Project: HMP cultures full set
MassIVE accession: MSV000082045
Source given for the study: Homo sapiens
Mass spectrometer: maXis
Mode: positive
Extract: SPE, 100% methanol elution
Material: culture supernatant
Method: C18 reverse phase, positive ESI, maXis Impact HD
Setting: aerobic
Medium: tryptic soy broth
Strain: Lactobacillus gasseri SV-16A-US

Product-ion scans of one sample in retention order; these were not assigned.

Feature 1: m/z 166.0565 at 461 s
| m/z | rel. int. |
|---|---|
| 103.031 | 12 |
| 120.057 | 100 |
| 121.061 | 5 |
| 149.032 | 6 |
| 166.058 | 12 |

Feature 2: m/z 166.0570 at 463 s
| m/z | rel. int. |
|---|---|
| 103.030 | 4 |
| 120.057 | 100 |
| 121.059 | 11 |
| 124.063 | 6 |
| 131.021 | 6 |
| 166.059 | 24 |

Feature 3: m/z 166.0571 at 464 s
| m/z | rel. int. |
|---|---|
| 103.028 | 7 |
| 120.057 | 100 |
| 121.062 | 14 |
| 166.058 | 30 |

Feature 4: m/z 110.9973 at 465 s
| m/z | rel. int. |
|---|---|
| 87.983 | 34 |
| 88.983 | 8 |
| 92.928 | 8 |
| 95.002 | 5 |
| 96.895 | 7 |
| 96.988 | 100 |
| 97.983 | 27 |
| 101.930 | 9 |
| 105.992 | 65 |
| 106.855 | 5 |
| 106.930 | 6 |
| 106.971 | 10 |
| 107.097 | 5 |
| 108.996 | 11 |

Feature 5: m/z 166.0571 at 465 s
| m/z | rel. int. |
|---|---|
| 93.046 | 7 |
| 103.036 | 8 |
| 107.027 | 4 |
| 120.057 | 100 |
| 121.056 | 12 |
| 122.063 | 5 |
| 149.030 | 8 |
| 166.058 | 30 |

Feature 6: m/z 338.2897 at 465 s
| m/z | rel. int. |
|---|---|
| 83.066 | 17 |
| 95.062 | 11 |
| 97.078 | 7 |
| 100.057 | 13 |
| 109.079 | 12 |
| 163.113 | 6 |
| 198.148 | 6 |
| 212.168 | 11 |
| 240.189 | 6 |
| 254.209 | 9 |
| 282.234 | 8 |
| 303.257 | 13 |
| 321.260 | 32 |
| 338.289 | 100 |

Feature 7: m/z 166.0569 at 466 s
| m/z | rel. int. |
|---|---|
| 107.026 | 4 |
| 120.056 | 100 |
| 121.060 | 16 |
| 131.032 | 4 |
| 149.026 | 6 |
| 166.058 | 25 |

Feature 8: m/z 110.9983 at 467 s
| m/z | rel. int. |
|---|---|
| 87.985 | 56 |
| 92.978 | 4 |
| 96.988 | 100 |
| 97.994 | 5 |
| 101.928 | 8 |
| 105.992 | 55 |
| 106.991 | 13 |
| 108.999 | 7 |

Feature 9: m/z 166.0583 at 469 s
| m/z | rel. int. |
|---|---|
| 103.031 | 6 |
| 104.038 | 4 |
| 120.058 | 100 |
| 121.061 | 10 |
| 139.096 | 5 |
| 166.058 | 27 |

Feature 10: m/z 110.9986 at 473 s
| m/z | rel. int. |
|---|---|
| 88.983 | 10 |
| 96.988 | 100 |
| 97.990 | 8 |
| 99.990 | 8 |
| 105.994 | 39 |
| 108.022 | 5 |

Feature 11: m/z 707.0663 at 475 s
| m/z | rel. int. |
|---|---|
| 167.029 | 5 |
| 223.023 | 4 |
| 224.035 | 3 |
| 225.009 | 4 |
| 228.012 | 3 |
| 281.012 | 3 |
| 286.975 | 4 |
| 299.018 | 5 |
| 357.012 | 5 |
| 373.046 | 5 |
| 374.036 | 3 |
| 432.023 | 4 |
| 579.457 | 6 |
| 707.068 | 100 |

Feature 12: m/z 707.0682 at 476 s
| m/z | rel. int. |
|---|---|
| 224.038 | 4 |
| 225.033 | 4 |
| 299.019 | 4 |
| 301.016 | 3 |
| 357.014 | 5 |
| 358.981 | 3 |
| 359.972 | 3 |
| 371.047 | 3 |
| 373.043 | 4 |
| 431.024 | 3 |
| 446.065 | 3 |
| 447.060 | 4 |
| 579.452 | 2 |
| 707.070 | 100 |

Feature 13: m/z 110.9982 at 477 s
| m/z | rel. int. |
|---|---|
| 96.989 | 100 |
| 97.986 | 10 |
| 100.058 | 4 |
| 105.993 | 78 |
| 106.992 | 12 |
| 108.998 | 11 |

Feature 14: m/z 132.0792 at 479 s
| m/z | rel. int. |
|---|---|
| 86.077 | 100 |
| 87.079 | 21 |
| 87.985 | 7 |
| 88.983 | 5 |
| 96.988 | 6 |
| 106.993 | 7 |
| 111.996 | 6 |
| 112.048 | 8 |
| 115.943 | 8 |
| 121.000 | 7 |
| 132.078 | 59 |

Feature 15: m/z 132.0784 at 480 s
| m/z | rel. int. |
|---|---|
| 80.974 | 9 |
| 86.076 | 100 |
| 87.082 | 6 |
| 97.984 | 4 |
| 115.941 | 12 |
| 116.949 | 6 |
| 132.078 | 40 |

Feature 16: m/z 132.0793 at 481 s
| m/z | rel. int. |
|---|---|
| 83.979 | 9 |
| 86.078 | 100 |
| 96.989 | 15 |
| 97.988 | 7 |
| 98.987 | 7 |
| 111.999 | 6 |
| 115.943 | 11 |
| 116.046 | 9 |
| 121.935 | 5 |
| 132.078 | 19 |

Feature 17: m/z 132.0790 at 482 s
| m/z | rel. int. |
|---|---|
| 86.077 | 100 |
| 95.062 | 4 |
| 96.990 | 6 |
| 108.996 | 6 |
| 116.051 | 4 |
| 120.002 | 9 |
| 132.077 | 40 |

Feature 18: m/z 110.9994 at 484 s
| m/z | rel. int. |
|---|---|
| 87.985 | 52 |
| 88.984 | 9 |
| 96.990 | 100 |
| 97.986 | 24 |
| 105.994 | 53 |
| 106.993 | 9 |

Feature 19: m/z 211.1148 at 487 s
| m/z | rel. int. |
|---|---|
| 86.078 | 24 |
| 98.039 | 21 |
| 99.062 | 7 |
| 136.098 | 4 |
| 138.103 | 12 |
| 166.125 | 7 |
| 176.028 | 10 |
| 183.142 | 6 |
| 194.088 | 7 |
| 211.115 | 100 |

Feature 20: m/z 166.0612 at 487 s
| m/z | rel. int. |
|---|---|
| 120.059 | 100 |
| 121.064 | 11 |
| 131.028 | 9 |
| 149.039 | 6 |
| 166.058 | 24 |

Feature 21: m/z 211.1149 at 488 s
| m/z | rel. int. |
|---|---|
| 86.077 | 22 |
| 114.074 | 7 |
| 168.114 | 5 |
| 169.052 | 5 |
| 183.125 | 10 |
| 194.091 | 3 |
| 211.115 | 100 |

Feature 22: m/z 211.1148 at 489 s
| m/z | rel. int. |
|---|---|
| 86.079 | 24 |
| 87.085 | 3 |
| 123.057 | 7 |
| 140.122 | 5 |
| 143.829 | 5 |
| 144.056 | 3 |
| 156.066 | 11 |
| 183.120 | 19 |
| 211.114 | 100 |

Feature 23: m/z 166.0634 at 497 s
| m/z | rel. int. |
|---|---|
| 92.040 | 6 |
| 103.035 | 4 |
| 105.059 | 9 |
| 120.028 | 6 |
| 120.062 | 100 |
| 121.064 | 6 |
| 125.055 | 5 |
| 139.105 | 5 |
| 149.040 | 10 |
| 166.067 | 21 |

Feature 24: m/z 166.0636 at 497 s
| m/z | rel. int. |
|---|---|
| 103.035 | 11 |
| 120.060 | 100 |
| 120.104 | 4 |
| 124.062 | 5 |
| 131.025 | 10 |
| 166.064 | 28 |

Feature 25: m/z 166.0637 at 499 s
| m/z | rel. int. |
|---|---|
| 79.037 | 10 |
| 105.049 | 5 |
| 120.060 | 100 |
| 121.064 | 22 |
| 131.027 | 9 |
| 149.072 | 5 |
| 166.063 | 46 |

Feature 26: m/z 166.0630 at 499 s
| m/z | rel. int. |
|---|---|
| 120.062 | 100 |
| 121.060 | 6 |
| 124.070 | 11 |
| 131.029 | 5 |
| 139.099 | 5 |
| 149.041 | 6 |
| 166.067 | 25 |

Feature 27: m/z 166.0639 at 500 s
| m/z | rel. int. |
|---|---|
| 84.067 | 4 |
| 94.045 | 5 |
| 103.035 | 9 |
| 104.039 | 7 |
| 107.028 | 10 |
| 120.062 | 100 |
| 121.064 | 8 |
| 122.068 | 4 |
| 123.119 | 5 |
| 124.067 | 12 |
| 125.068 | 7 |
| 131.030 | 5 |
| 149.045 | 7 |
| 166.066 | 24 |

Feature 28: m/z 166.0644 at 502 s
| m/z | rel. int. |
|---|---|
| 84.028 | 4 |
| 93.054 | 6 |
| 103.035 | 16 |
| 120.063 | 100 |
| 121.063 | 12 |
| 124.067 | 6 |
| 125.072 | 4 |
| 131.026 | 4 |
| 166.064 | 21 |

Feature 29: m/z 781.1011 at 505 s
| m/z | rel. int. |
|---|---|
| 223.035 | 8 |
| 225.014 | 4 |
| 266.970 | 4 |
| 284.976 | 6 |
| 299.024 | 6 |
| 301.025 | 4 |
| 355.034 | 5 |
| 357.029 | 4 |
| 360.987 | 4 |
| 371.057 | 11 |
| 372.060 | 6 |
| 373.055 | 8 |
| 374.060 | 4 |
| 781.102 | 100 |

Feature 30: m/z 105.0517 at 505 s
| m/z | rel. int. |
|---|---|
| 77.019 | 6 |
| 79.042 | 13 |
| 103.032 | 5 |
| 103.045 | 13 |
| 105.053 | 100 |

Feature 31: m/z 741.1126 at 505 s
| m/z | rel. int. |
|---|---|
| 167.034 | 19 |
| 225.009 | 10 |
| 239.065 | 19 |
| 281.017 | 14 |
| 299.027 | 100 |
| 300.029 | 22 |
| 301.022 | 10 |
| 344.936 | 14 |
| 355.033 | 16 |
| 358.986 | 22 |
| 359.991 | 9 |
| 429.040 | 17 |
| 430.043 | 9 |
| 503.053 | 32 |

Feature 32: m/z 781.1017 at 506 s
| m/z | rel. int. |
|---|---|
| 224.039 | 5 |
| 225.046 | 8 |
| 226.021 | 6 |
| 299.030 | 13 |
| 300.030 | 5 |
| 355.031 | 5 |
| 371.058 | 6 |
| 372.046 | 6 |
| 373.061 | 5 |
| 374.057 | 5 |
| 429.046 | 7 |
| 431.034 | 5 |
| 446.072 | 6 |
| 781.103 | 100 |

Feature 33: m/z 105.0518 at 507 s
| m/z | rel. int. |
|---|---|
| 79.037 | 17 |
| 87.034 | 4 |
| 103.035 | 9 |
| 105.052 | 100 |

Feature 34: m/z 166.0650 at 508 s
| m/z | rel. int. |
|---|---|
| 103.037 | 11 |
| 120.061 | 100 |
| 121.065 | 9 |
| 124.069 | 9 |
| 125.061 | 4 |
| 166.068 | 17 |

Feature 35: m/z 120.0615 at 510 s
| m/z | rel. int. |
|---|---|
| 79.033 | 5 |
| 96.925 | 8 |
| 96.990 | 12 |
| 103.036 | 17 |
| 105.044 | 16 |
| 120.062 | 100 |

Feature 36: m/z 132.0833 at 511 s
| m/z | rel. int. |
|---|---|
| 86.081 | 100 |
| 87.083 | 4 |
| 96.992 | 14 |
| 97.985 | 5 |
| 132.084 | 35 |

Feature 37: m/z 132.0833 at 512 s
| m/z | rel. int. |
|---|---|
| 86.080 | 100 |
| 87.987 | 6 |
| 90.959 | 6 |
| 96.981 | 5 |
| 103.042 | 8 |
| 111.003 | 6 |
| 121.951 | 7 |
| 132.083 | 40 |

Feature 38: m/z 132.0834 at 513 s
| m/z | rel. int. |
|---|---|
| 86.080 | 100 |
| 87.082 | 5 |
| 96.993 | 10 |
| 97.991 | 9 |
| 99.989 | 5 |
| 106.000 | 4 |
| 109.996 | 6 |
| 132.085 | 39 |

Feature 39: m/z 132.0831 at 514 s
| m/z | rel. int. |
|---|---|
| 86.059 | 7 |
| 86.080 | 100 |
| 103.041 | 10 |
| 106.995 | 8 |
| 110.006 | 9 |
| 116.048 | 6 |
| 132.085 | 39 |

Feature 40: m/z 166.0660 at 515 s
| m/z | rel. int. |
|---|---|
| 120.063 | 100 |
| 121.067 | 11 |
| 124.069 | 7 |
| 166.063 | 28 |

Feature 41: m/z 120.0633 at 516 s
| m/z | rel. int. |
|---|---|
| 91.040 | 12 |
| 103.037 | 16 |
| 105.052 | 79 |
| 105.996 | 17 |
| 120.064 | 100 |

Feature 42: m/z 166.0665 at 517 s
| m/z | rel. int. |
|---|---|
| 94.058 | 4 |
| 103.036 | 6 |
| 120.064 | 100 |
| 121.068 | 11 |
| 124.047 | 6 |
| 124.070 | 10 |
| 125.074 | 5 |

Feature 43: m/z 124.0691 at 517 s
| m/z | rel. int. |
|---|---|
| 83.052 | 3 |
| 105.052 | 3 |
| 106.057 | 15 |
| 113.027 | 4 |
| 124.069 | 100 |

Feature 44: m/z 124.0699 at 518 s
| m/z | rel. int. |
|---|---|
| 79.040 | 4 |
| 106.019 | 3 |
| 106.056 | 15 |
| 124.070 | 100 |

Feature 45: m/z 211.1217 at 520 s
| m/z | rel. int. |
|---|---|
| 98.042 | 38 |
| 121.081 | 4 |
| 182.172 | 8 |
| 183.121 | 12 |
| 211.121 | 100 |

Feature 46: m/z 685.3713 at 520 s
| m/z | rel. int. |
|---|---|
| 84.025 | 2 |
| 190.880 | 7 |
| 210.043 | 3 |
| 230.085 | 2 |
| 262.804 | 3 |
| 325.915 | 3 |
| 397.231 | 3 |
| 430.084 | 3 |
| 440.149 | 3 |
| 441.161 | 3 |
| 496.206 | 3 |
| 683.408 | 3 |
| 683.524 | 3 |
| 685.371 | 100 |

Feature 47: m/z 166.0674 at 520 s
| m/z | rel. int. |
|---|---|
| 97.070 | 4 |
| 120.063 | 100 |
| 121.068 | 12 |
| 131.031 | 4 |
| 166.065 | 15 |

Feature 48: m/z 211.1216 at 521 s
| m/z | rel. int. |
|---|---|
| 83.073 | 7 |
| 86.078 | 12 |
| 98.043 | 31 |
| 113.055 | 8 |
| 127.060 | 10 |
| 128.050 | 10 |
| 143.106 | 8 |
| 152.055 | 5 |
| 183.131 | 18 |
| 184.125 | 8 |
| 196.024 | 7 |
| 211.122 | 100 |

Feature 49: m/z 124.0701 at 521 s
| m/z | rel. int. |
|---|---|
| 101.054 | 4 |
| 104.039 | 4 |
| 106.057 | 3 |
| 107.047 | 3 |
| 108.033 | 4 |
| 124.070 | 100 |

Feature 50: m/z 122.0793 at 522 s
| m/z | rel. int. |
|---|---|
| 105.054 | 100 |
| 122.078 | 18 |

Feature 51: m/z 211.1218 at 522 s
| m/z | rel. int. |
|---|---|
| 86.087 | 26 |
| 154.052 | 24 |
| 166.102 | 8 |
| 183.128 | 7 |
| 193.139 | 9 |
| 211.124 | 100 |

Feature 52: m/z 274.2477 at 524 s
| m/z | rel. int. |
|---|---|
| 83.044 | 11 |
| 106.072 | 15 |
| 123.064 | 15 |
| 136.021 | 10 |
| 138.896 | 14 |
| 145.042 | 9 |
| 203.057 | 13 |
| 230.222 | 11 |
| 248.923 | 11 |
| 274.247 | 100 |

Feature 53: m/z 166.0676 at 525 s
| m/z | rel. int. |
|---|---|
| 103.033 | 4 |
| 107.030 | 4 |
| 120.064 | 100 |
| 121.068 | 12 |
| 131.034 | 5 |
| 149.040 | 9 |
| 166.069 | 19 |

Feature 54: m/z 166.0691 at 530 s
| m/z | rel. int. |
|---|---|
| 120.065 | 100 |
| 121.067 | 11 |
| 125.068 | 4 |
| 139.106 | 4 |
| 149.041 | 4 |
| 166.073 | 17 |

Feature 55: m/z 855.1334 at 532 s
| m/z | rel. int. |
|---|---|
| 167.038 | 12 |
| 223.041 | 12 |
| 225.022 | 24 |
| 226.022 | 11 |
| 284.987 | 16 |
| 299.040 | 14 |
| 300.036 | 13 |
| 355.039 | 19 |
| 356.046 | 10 |
| 357.042 | 11 |
| 371.070 | 21 |
| 372.070 | 23 |
| 373.067 | 18 |
| 855.139 | 100 |

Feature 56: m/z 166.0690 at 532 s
| m/z | rel. int. |
|---|---|
| 120.065 | 100 |
| 121.068 | 16 |
| 131.033 | 7 |
| 166.069 | 33 |

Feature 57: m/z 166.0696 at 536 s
| m/z | rel. int. |
|---|---|
| 103.040 | 8 |
| 107.047 | 9 |
| 108.037 | 10 |
| 108.067 | 10 |
| 119.059 | 7 |
| 120.042 | 15 |
| 120.066 | 100 |
| 124.070 | 19 |
| 125.068 | 15 |
| 125.085 | 10 |
| 139.073 | 8 |
| 139.112 | 7 |
| 150.070 | 6 |
| 166.069 | 41 |

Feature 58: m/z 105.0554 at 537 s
| m/z | rel. int. |
|---|---|
| 77.022 | 6 |
| 79.039 | 5 |
| 103.039 | 17 |
| 105.055 | 100 |

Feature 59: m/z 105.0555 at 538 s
| m/z | rel. int. |
|---|---|
| 79.040 | 14 |
| 80.043 | 4 |
| 103.039 | 5 |
| 105.055 | 100 |

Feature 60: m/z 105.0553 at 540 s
| m/z | rel. int. |
|---|---|
| 79.043 | 16 |
| 79.100 | 2 |
| 86.046 | 4 |
| 103.002 | 4 |
| 103.031 | 5 |
| 105.056 | 100 |
